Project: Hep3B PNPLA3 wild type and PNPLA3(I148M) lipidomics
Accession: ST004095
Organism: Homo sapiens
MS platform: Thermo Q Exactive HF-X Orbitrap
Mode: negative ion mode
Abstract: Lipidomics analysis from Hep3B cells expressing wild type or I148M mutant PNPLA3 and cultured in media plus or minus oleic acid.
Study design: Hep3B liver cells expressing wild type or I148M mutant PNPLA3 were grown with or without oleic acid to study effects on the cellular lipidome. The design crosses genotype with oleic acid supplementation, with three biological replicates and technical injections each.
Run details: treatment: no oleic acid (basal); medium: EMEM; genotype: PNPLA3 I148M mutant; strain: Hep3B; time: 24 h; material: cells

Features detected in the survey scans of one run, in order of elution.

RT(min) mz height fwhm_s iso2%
9.32 211.0971 5.0e4 7 -
9.32 395.3527 4.0e4 6 -
9.33 884.4879 2.0e5 21 -
9.33 590.4191 1.7e5 10 -
9.33 952.4756 1.4e5 10 -
9.33 752.5255 8.6e4 19 -
9.33 1426.0118 6.6e4 8 -
9.33 228.9937 4.6e4 9 -
9.35 1054.6521 2.1e5 8 -
9.35 878.4709 1.2e5 17 -
9.35 748.1354 8.6e4 18 -
9.35 1020.4633 8.4e4 6 -
9.35 946.4584 6.5e4 18 -
9.35 629.4421 5.9e4 4 -
9.35 748.8756 5.3e4 11 -
9.35 229.1441 4.1e4 8 -
9.36 748.8917 7.0e4 20 -
9.36 862.4932 5.5e4 12 -
9.38 689.4952 2.6e5 22 -
9.38 244.9851 1.3e5 94 -
9.38 1452.0278 1.1e5 6 -
9.39 756.4817 1.3e5 10 -
9.39 344.9789 9.8e4 43 -
9.39 748.1509 5.5e4 11 -
9.41 940.5665 2.8e5 6 18
9.41 813.5438 7.1e4 11 -
9.41 1014.4467 6.2e4 21 -
9.42 949.5062 2.6e5 5 -
9.42 896.4668 1.3e5 7 -
9.42 958.4361 7.5e4 5 -
9.42 1585.0287 7.3e4 4 -
9.42 834.5460 4.8e4 9 -
9.42 294.1790 4.2e4 16 -
9.44 828.4795 3.4e5 8 13
9.44 214.1345 1.5e5 80 -
9.44 748.5769 1.2e5 12 -
9.44 1464.0069 1.2e5 7 -
9.44 1017.4926 1.1e5 4 -
9.44 1287.7407 1.1e5 8 -
9.44 730.4665 9.6e4 13 -
9.44 890.4490 9.4e4 6 -
9.44 860.5900 9.1e4 9 -
9.44 248.9525 7.0e4 21 -
9.45 690.4992 7.4e4 18 -
9.45 742.5817 6.3e4 19 -
9.45 783.5864 5.9e4 20 -
9.45 486.9971 4.9e4 8 -
9.47 754.5058 1.4e5 6 -
9.47 220.8771 4.5e4 11 -
9.48 924.5754 8.6e4 12 -
9.48 738.5073 8.5e4 13 -
9.48 908.4858 5.6e4 8 -
9.50 742.5487 3.0e5 9 -
9.50 975.5213 1.7e5 8 -
9.50 866.5166 1.5e5 9 -
9.50 1478.0433 1.2e5 10 -
9.50 818.5072 1.1e5 16 -
9.50 747.5049 4.8e4 4 -
9.51 804.5762 6.4e4 8 -
9.51 765.5044 5.9e4 16 -
9.51 918.5455 5.6e4 10 -
9.51 210.8835 4.8e4 12 -
9.53 904.4872 1.1e5 13 -
9.53 972.4750 9.9e4 13 -
9.53 369.3372 6.8e4 10 -
9.53 312.1720 4.8e4 12 -
9.53 703.5897 4.3e4 10 -
9.53 744.5965 4.1e4 11 -
9.54 910.5034 1.6e5 15 -
9.54 774.4459 1.3e5 12 -
9.54 1479.0440 1.0e5 11 -
9.54 1504.0564 8.6e4 13 -
9.54 653.4593 8.3e4 13 -
9.54 226.9655 5.2e4 6 -
9.54 794.5667 4.5e4 6 -
9.54 242.1758 4.4e4 18 -
9.56 608.4504 8.8e4 7 -
9.59 721.5504 2.5e5 12 -
9.59 715.5113 1.9e5 18 -
9.59 778.5420 8.1e4 18 -
9.59 787.5330 7.4e4 10 -
9.59 540.4625 7.2e4 8 -
9.59 481.4624 6.0e4 33 -
9.59 409.3107 5.5e4 6 -
9.60 652.4555 1.8e5 12 -
9.60 706.4671 1.6e5 9 -
9.60 1537.0294 9.1e4 10 -
9.60 786.5301 8.5e4 20 -
9.60 875.4897 8.4e4 4 -
9.60 774.9272 7.6e4 13 -
9.60 874.4830 6.6e4 8 -
9.60 830.5937 6.4e4 29 -
9.60 808.5483 6.3e4 9 -
9.60 1528.0576 4.8e4 8 -
9.60 716.6148 4.6e4 5 -
9.62 733.5043 2.4e5 8 -
9.62 869.5185 1.9e5 5 -
9.62 804.5310 1.3e5 6 -
9.62 890.4474 9.3e4 6 -
9.62 778.4637 9.0e4 6 -
9.62 897.4705 6.1e4 8 -
9.62 958.4365 4.2e4 7 -
9.63 1505.0602 7.7e4 13 -
9.63 632.3910 6.4e4 6 -
9.65 892.5313 2.4e5 11 -
9.65 736.5859 7.8e4 13 -
9.65 960.5188 7.3e4 5 -
9.65 895.5353 7.0e4 12 -
9.65 765.5288 5.4e4 6 -
9.65 383.3531 4.6e4 24 -
9.66 269.2122 4.8e4 14 -
9.66 280.9830 4.5e4 5 -
9.67 875.5643 2.7e5 12 -
9.67 901.5062 1.6e5 8 -
9.67 207.0882 7.6e4 54 -
9.67 813.5527 5.0e4 4 -
9.69 239.0593 6.5e4 8 -
9.71 951.2349 2.7e5 8 86
9.71 854.4959 1.5e5 10 -
9.71 223.0280 8.2e4 8 -
9.71 271.2278 3.9e4 5 -
9.72 825.5018 6.4e4 9 -
9.74 1055.4635 8.3e4 4 -
9.75 993.4926 2.5e5 5 -
9.75 573.4160 1.6e5 7 -
9.75 1225.7418 1.2e5 10 -
9.75 302.8318 8.8e4 21 -
9.75 857.0603 8.1e4 6 -
9.76 693.4714 3.8e5 7 -
9.76 1716.0419 1.7e5 4 60
9.76 793.5033 1.7e5 5 -
9.76 1595.0152 1.4e5 4 88
9.76 987.4763 1.3e5 5 -
9.76 850.2471 9.3e4 4 -
9.76 214.3796 8.7e4 4 -
9.76 214.3850 8.5e4 4 -
9.76 744.5959 8.1e4 18 -
9.78 1587.0468 1.9e5 5 -
9.78 1339.7339 1.3e5 8 -
9.78 872.4672 1.1e5 6 -
9.78 715.6120 9.1e4 60 -
9.80 787.5110 2.6e5 11 -
9.80 794.5559 1.7e5 9 -
9.80 727.6482 1.3e5 13 -
9.80 743.6339 9.2e4 17 -
9.80 219.8782 7.9e4 17 -
9.80 297.1621 6.7e4 14 -
9.81 1742.0579 2.4e5 4 51
9.81 222.8777 1.2e5 14 -
9.81 732.5209 1.1e5 9 -
9.81 227.0922 5.7e4 22 -
9.82 1013.4915 2.4e5 9 -
9.82 214.4914 2.4e5 24 -
9.82 1621.0328 1.7e5 3 78
9.82 884.0493 1.7e5 7 -
9.82 236.1051 9.3e4 15 -
9.82 220.8894 9.2e4 9 -
9.82 313.2384 8.7e4 36 -
9.82 221.1347 8.6e4 7 -
9.82 221.1400 7.7e4 8 -
9.82 773.6412 5.0e4 11 -
9.84 859.5854 2.3e5 16 35
9.84 1613.0627 1.6e5 10 -
9.84 885.0227 1.1e5 7 -
9.84 220.8833 9.9e4 10 -
9.85 481.3321 2.5e5 15 -
9.85 299.9189 2.5e5 16 -
9.85 891.2372 2.2e5 9 -
9.85 473.2823 2.2e5 18 -
9.85 884.4360 2.1e5 9 -
9.85 875.9317 1.8e5 7 -
9.85 727.6000 1.7e5 12 -
9.85 220.8770 1.3e5 6 -
9.85 1572.0859 1.3e5 7 -
9.85 883.9971 1.2e5 7 -
9.85 1081.4781 1.2e5 9 -
9.85 1791.0582 1.1e5 6 -
9.85 876.9194 9.9e4 5 -
9.85 1618.0257 9.2e4 7 -
9.85 892.2559 9.1e4 8 -
9.85 968.5045 8.5e4 6 -
9.85 885.5930 7.6e4 4 -
9.87 819.5186 2.5e5 8 -
9.87 839.6189 1.0e5 18 -
9.87 483.4417 8.9e4 15 -
9.87 830.5951 7.5e4 8 -
9.88 1019.5087 3.2e5 10 20
9.88 900.5764 2.2e5 18 -
9.88 1014.4955 1.4e5 10 -
9.88 883.0324 1.2e5 7 -
9.88 212.9103 9.3e4 17 -
9.88 241.9960 8.9e4 20 -
9.88 233.9301 6.5e4 12 -
9.88 228.9053 5.9e4 13 -
9.88 242.1759 5.3e4 10 -
9.90 922.6108 1.5e5 13 -
9.90 742.6321 1.4e5 15 -
9.90 1639.0835 6.6e4 5 -
9.91 214.4876 1.5e5 6 -
9.91 1087.4951 1.5e5 10 -
